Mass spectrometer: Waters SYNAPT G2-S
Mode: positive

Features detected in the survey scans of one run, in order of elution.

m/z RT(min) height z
171.132 4.19 4.5e2 -
456.136 4.21 5.1e2 -
332.127 4.25 4.8e2 -
473.339 4.26 4.6e2 -
338.136 4.26 6.0e2 -
824.666 4.26 4.9e2 -
212.165 4.26 6.3e2 -
285.305 4.26 4.6e2 -
275.018 4.26 4.6e2 -
381.096 4.27 6.9e2 -
551.565 4.27 6.3e2 -
233.059 4.27 6.1e2 -
443.125 4.27 7.0e2 -
126.091 4.27 5.7e2 -
237.044 4.27 4.2e2 -
351.070 4.28 5.1e2 -
363.165 4.28 5.0e2 -
157.130 4.28 4.0e2 -
240.208 4.28 3.8e2 -
178.044 4.30 5.2e2 -
655.168 4.30 6.4e2 -
117.990 4.30 5.6e2 -
250.976 4.30 4.1e2 -
448.081 4.31 4.0e2 -
240.207 4.34 5.1e2 -
429.072 4.34 4.9e2 -
213.035 4.34 3.9e2 -
88.069 4.34 7.2e2 -
277.093 4.34 4.7e2 -
448.256 4.34 3.8e2 -
665.496 4.34 7.9e2 -
466.258 4.34 6.1e2 -
822.641 4.34 6.0e2 -
107.007 4.34 5.7e2 -
237.042 4.35 7.4e2 -
130.025 4.35 3.9e2 -
551.570 4.35 4.5e2 -
353.069 4.37 6.6e2 -
281.125 4.37 5.8e2 -
275.018 4.37 5.3e2 -
867.221 4.40 4.3e2 -
656.170 4.40 4.3e2 -
823.656 4.47 4.7e2 -
151.102 4.47 3.9e2 -
244.098 4.47 3.8e2 -
866.212 4.48 7.3e2 -
822.654 4.48 5.1e2 -
444.124 4.48 4.5e2 -
238.001 4.48 4.4e2 -
666.502 4.50 5.8e2 -
659.129 4.51 5.6e2 -
281.122 4.51 6.9e2 -
443.130 4.51 5.2e2 -
848.661 4.51 5.1e2 -
251.046 4.51 4.2e2 -
351.069 4.51 4.0e2 -
275.020 4.52 3.8e2 -
219.067 4.53 5.5e2 -
668.182 4.54 4.7e2 -
363.166 4.54 5.3e2 -
364.148 4.55 6.6e2 -
824.665 4.55 4.6e2 -
182.174 4.55 4.3e2 -
117.026 4.55 4.1e2 -
473.343 4.55 6.4e2 -
88.998 4.55 4.5e2 -
324.155 4.56 7.4e2 -
338.061 4.56 5.3e2 -
178.042 4.60 5.9e2 -
218.063 4.60 3.8e2 -
665.509 4.63 6.5e2 -
142.027 4.65 4.2e2 -
273.118 4.67 5.9e2 -
659.127 4.67 5.2e2 -
364.151 4.67 4.9e2 -
850.676 4.67 4.3e2 -
655.171 4.68 6.5e2 -
351.074 4.68 6.2e2 -
251.047 4.68 6.5e2 -
152.104 4.70 4.0e2 -
285.303 4.70 4.0e2 -
190.183 4.71 4.1e2 -
849.670 4.71 3.9e2 -
161.046 4.71 5.0e2 -
824.668 4.71 4.3e2 1
233.059 4.72 5.6e2 -
192.056 4.72 5.4e2 -
309.064 4.73 4.8e2 -
180.979 4.73 5.3e2 -
237.999 4.73 4.4e2 -
244.094 4.77 4.7e2 -
132.008 4.78 5.0e2 -
220.998 4.79 4.1e2 -
354.129 4.79 4.1e2 -
251.053 4.79 5.7e2 -
448.083 4.79 4.1e2 -
668.185 4.82 5.1e2 -
231.082 4.82 4.2e2 -
338.063 4.85 5.2e2 -
466.259 4.89 6.1e2 -
413.241 4.89 3.9e2 -
351.071 4.90 5.2e2 -
322.144 4.90 7.0e2 -
238.000 4.90 3.9e2 -
142.024 4.93 5.2e2 -
350.070 4.93 4.2e2 -
808.639 4.93 3.9e2 -
473.343 4.93 7.4e2 -
347.141 4.93 5.7e2 -
367.080 4.94 4.0e2 -
381.096 4.95 6.9e2 -
836.666 4.95 4.0e2 1
293.018 4.95 6.8e2 -
456.138 4.95 6.3e2 -
107.006 4.95 4.6e2 -
108.986 4.95 4.0e2 -
265.022 4.98 5.7e2 -
251.053 4.98 4.8e2 -
120.000 5.00 7.6e2 -
265.020 5.00 5.0e2 -
822.655 5.00 4.5e2 -
238.086 5.00 4.4e2 -
136.003 5.00 5.0e2 -
244.095 5.00 4.6e2 -
298.145 5.00 4.5e2 -
131.040 5.01 5.3e2 -
371.285 5.01 4.6e2 -
448.081 5.01 4.1e2 -
212.165 5.01 4.0e2 -
338.058 5.02 5.9e2 -
213.075 5.04 5.4e2 -
551.566 5.04 5.0e2 -
377.177 5.04 4.8e2 -
692.517 5.04 4.3e2 -
848.672 5.06 4.0e2 -
157.946 5.06 3.9e2 -
336.122 5.06 3.8e2 -
364.148 5.11 6.4e2 -
97.002 5.11 5.4e2 -
256.112 5.12 4.5e2 -
363.164 5.13 4.5e2 -
62.986 5.15 6.5e2 -
412.063 5.15 4.3e2 -
142.025 5.15 4.2e2 -
794.623 5.17 4.7e2 -
351.078 5.17 4.5e2 -
281.125 5.17 4.5e2 -
866.213 5.18 7.6e2 1
178.041 5.18 6.9e2 -
655.175 5.18 6.6e2 -
233.059 5.18 5.4e2 -
233.079 5.18 4.0e2 -
301.256 5.19 4.9e2 -
263.012 5.20 3.9e2 -
206.117 5.21 4.8e2 -
429.072 5.23 6.5e2 -
277.091 5.23 4.2e2 -
824.667 5.24 4.3e2 -
332.126 5.25 4.3e2 -
351.076 5.25 5.7e2 -
117.992 5.25 4.5e2 -
347.142 5.28 6.4e2 -
263.037 5.28 5.6e2 -
170.112 5.28 5.2e2 -
220.970 5.29 3.9e2 -
192.056 5.32 5.1e2 -
651.489 5.32 4.1e2 -
448.084 5.36 4.8e2 -
190.184 5.37 4.1e2 -
473.340 5.37 4.1e2 -
238.000 5.37 5.9e2 -
473.344 5.37 5.8e2 -
273.121 5.37 5.2e2 -
430.249 5.38 3.8e2 -
444.125 5.39 4.0e2 -
338.061 5.40 5.4e2 -
551.567 5.40 5.3e2 -
178.042 5.40 4.5e2 -
850.676 5.40 4.5e2 -
238.036 5.40 3.8e2 -
337.067 5.41 7.7e2 -
317.053 5.41 5.4e2 -
659.122 5.41 6.7e2 -
107.007 5.41 5.1e2 -
351.075 5.42 3.9e2 -
301.253 5.42 7.0e2 -
221.000 5.42 4.2e2 -
340.152 5.42 3.8e2 -
117.990 5.44 6.1e2 -
178.042 5.45 5.1e2 -
551.568 5.45 4.4e2 -
88.069 5.46 7.6e2 -
866.217 5.46 6.8e2 -
448.254 5.46 5.1e2 -
350.070 5.46 4.9e2 -
124.076 5.47 5.3e2 -
131.039 5.47 4.7e2 -
329.280 5.47 4.7e2 -
190.181 5.47 4.0e2 -
332.127 5.47 4.0e2 -
171.133 5.48 4.4e2 -
170.960 5.48 7.4e2 -
275.019 5.48 4.9e2 -
132.007 5.49 6.1e2 -
134.015 5.49 4.4e2 -
259.083 5.52 4.5e2 -
116.012 5.52 3.9e2 -
145.018 5.52 3.9e2 -
297.117 5.55 6.9e2 -
660.125 5.55 4.1e2 -
298.146 5.56 5.6e2 -
211.133 5.56 3.9e2 -
214.180 5.57 4.2e2 -
281.122 5.58 7.0e2 -
244.096 5.58 6.2e2 -
194.959 5.58 4.7e2 -
427.037 5.58 4.1e2 -
277.091 5.59 3.8e2 -
317.052 5.62 5.9e2 -
334.146 5.63 5.2e2 -
371.284 5.64 4.8e2 -
866.205 5.64 4.6e2 -
668.180 5.64 3.8e2 -
147.033 5.65 6.7e2 -
377.178 5.65 4.5e2 -
338.059 5.65 6.2e2 -
195.140 5.65 5.8e2 -
308.130 5.65 5.1e2 -
822.657 5.65 4.9e2 -
117.990 5.69 6.2e2 -
213.076 5.69 4.7e2 -
412.067 5.69 6.7e2 -
132.090 5.70 6.9e2 -
268.235 5.70 6.6e2 -
147.146 5.70 4.7e2 -
361.326 5.70 3.8e2 -
692.521 5.70 5.2e2 -
238.178 5.70 4.4e2 -
461.095 5.70 4.0e2 -
111.016 5.70 5.1e2 -
488.240 5.70 5.0e2 -
353.071 5.70 4.1e2 -
161.047 5.71 6.7e2 -
236.970 5.71 4.3e2 -
425.102 5.71 4.0e2 -
329.279 5.71 4.0e2 -
246.053 5.71 3.9e2 -
347.143 5.71 6.7e2 -
353.067 5.71 6.5e2 -
273.118 5.71 5.8e2 -
395.020 5.71 5.6e2 -
361.149 5.71 4.2e2 -
178.043 5.72 5.4e2 -
343.256 5.72 4.7e2 -
467.266 5.72 4.3e2 -
120.001 5.73 5.2e2 -
275.019 5.73 5.1e2 -
252.011 5.73 4.6e2 -
328.976 5.73 4.0e2 -
170.047 5.73 3.8e2 -
430.244 5.73 7.5e2 -
412.233 5.73 7.1e2 -
117.993 5.75 4.1e2 -
651.486 5.76 4.8e2 -
293.018 5.76 6.6e2 -
87.085 5.76 4.9e2 -
178.041 5.81 5.3e2 -
127.075 5.81 4.7e2 -
259.083 5.81 4.6e2 -
256.112 5.82 5.7e2 -
354.129 5.83 5.8e2 -
231.082 5.83 3.8e2 -
132.007 5.86 4.9e2 -
443.086 5.86 4.2e2 -
444.124 5.87 5.0e2 -
351.077 5.87 4.9e2 -
692.525 5.87 4.4e2 -
218.063 5.87 4.0e2 -
180.980 5.88 4.9e2 -
252.008 5.88 4.0e2 -
126.091 5.88 7.3e2 -
293.055 5.88 3.8e2 -
152.103 5.89 4.5e2 -
88.999 5.89 4.2e2 -
466.262 5.89 7.9e2 -
212.165 5.89 7.3e2 -
275.016 5.89 4.9e2 -
273.121 5.89 4.6e2 -
427.033 5.89 4.4e2 -
325.107 5.89 4.0e2 -
338.059 5.90 5.2e2 -
317.052 5.92 6.5e2 -
233.059 5.92 6.1e2 -
381.174 5.92 5.4e2 -
241.210 5.92 4.3e2 -
413.063 5.92 4.2e2 -
449.080 5.92 4.1e2 -
238.040 5.93 4.8e2 -
692.516 5.95 8.1e2 -
136.995 5.95 6.4e2 -
377.177 5.95 4.7e2 -
238.177 5.95 4.0e2 -
265.022 5.95 7.5e2 -
250.977 5.95 4.6e2 -
255.007 5.96 4.7e2 -
463.053 5.96 4.6e2 -
329.280 5.96 4.2e2 -
251.054 5.96 6.7e2 -
443.128 5.96 6.3e2 -
238.086 5.97 5.3e2 -
165.095 5.97 4.4e2 -
451.050 5.97 5.1e2 1
246.053 5.97 4.1e2 -
466.258 5.97 3.8e2 -
238.000 5.97 7.5e2 -
128.107 5.97 6.8e2 -
328.975 5.97 4.5e2 -
238.998 5.97 4.2e2 -
178.038 5.97 4.1e2 -
305.052 5.97 4.1e2 -
371.286 5.97 3.9e2 -
325.163 5.98 4.4e2 -
673.139 6.02 4.1e2 -
389.177 6.06 3.8e2 -
239.006 6.07 4.3e2 -
161.036 6.09 7.2e2 -
264.078 6.09 4.2e2 -
321.111 6.09 4.2e2 -
214.069 6.09 3.8e2 -
351.072 6.12 5.6e2 -
377.179 6.12 5.4e2 -
190.183 6.12 5.1e2 -
363.270 6.12 4.3e2 -
214.182 6.12 3.8e2 -
213.074 6.13 5.2e2 -
354.129 6.13 5.1e2 -
488.241 6.13 7.2e2 -
231.042 6.13 5.7e2 -
332.126 6.13 4.6e2 -
308.129 6.13 4.0e2 -
343.257 6.14 8.0e2 -
92.993 6.14 5.4e2 -
117.992 6.14 5.1e2 -
338.061 6.14 4.9e2 -
220.970 6.14 3.8e2 -
251.054 6.14 6.7e2 -
381.171 6.14 4.4e2 -
108.986 6.14 4.2e2 -
252.010 6.14 3.9e2 -
157.129 6.14 3.8e2 -
651.489 6.15 7.2e2 1
413.062 6.15 5.0e2 -
466.265 6.16 4.7e2 -
308.131 6.16 4.5e2 -
275.017 6.16 4.3e2 -
192.056 6.16 4.0e2 -
275.020 6.17 6.9e2 -
363.165 6.17 5.6e2 -
233.078 6.17 5.6e2 -
138.938 6.17 5.0e2 -
340.151 6.17 4.4e2 -
277.092 6.17 4.1e2 -
147.034 6.18 5.7e2 -
118.986 6.22 4.8e2 -
292.987 6.27 8.0e2 -
252.008 6.27 4.1e2 -
505.032 6.30 4.5e2 -
238.001 6.30 5.3e2 -
365.180 6.30 4.8e2 -
367.083 6.30 4.7e2 -
871.168 6.31 5.4e2 -
293.020 6.31 4.2e2 -
255.202 6.31 3.8e2 -
117.992 6.32 4.8e2 -
235.100 6.32 3.9e2 -
427.035 6.34 5.8e2 -
654.178 6.34 5.0e2 -
673.139 6.34 4.2e2 -
463.053 6.38 4.2e2 -
415.037 6.39 7.4e2 -
238.037 6.39 5.4e2 -
257.015 6.39 4.9e2 -
461.094 6.40 7.0e2 1
252.012 6.40 4.9e2 -
120.001 6.40 3.9e2 -
443.129 6.40 6.5e2 1
293.018 6.40 4.1e2 -
667.511 6.40 3.9e2 -
412.239 6.41 5.7e2 -
314.004 6.41 4.6e2 -
250.978 6.41 4.5e2 -
351.073 6.43 4.9e2 -
660.124 6.44 5.5e2 -
265.023 6.49 7.1e2 -
427.033 6.49 4.8e2 -
218.029 6.49 3.8e2 -
244.096 6.51 4.3e2 -
443.124 6.51 4.1e2 -
257.017 6.51 4.0e2 -
301.253 6.52 6.7e2 -
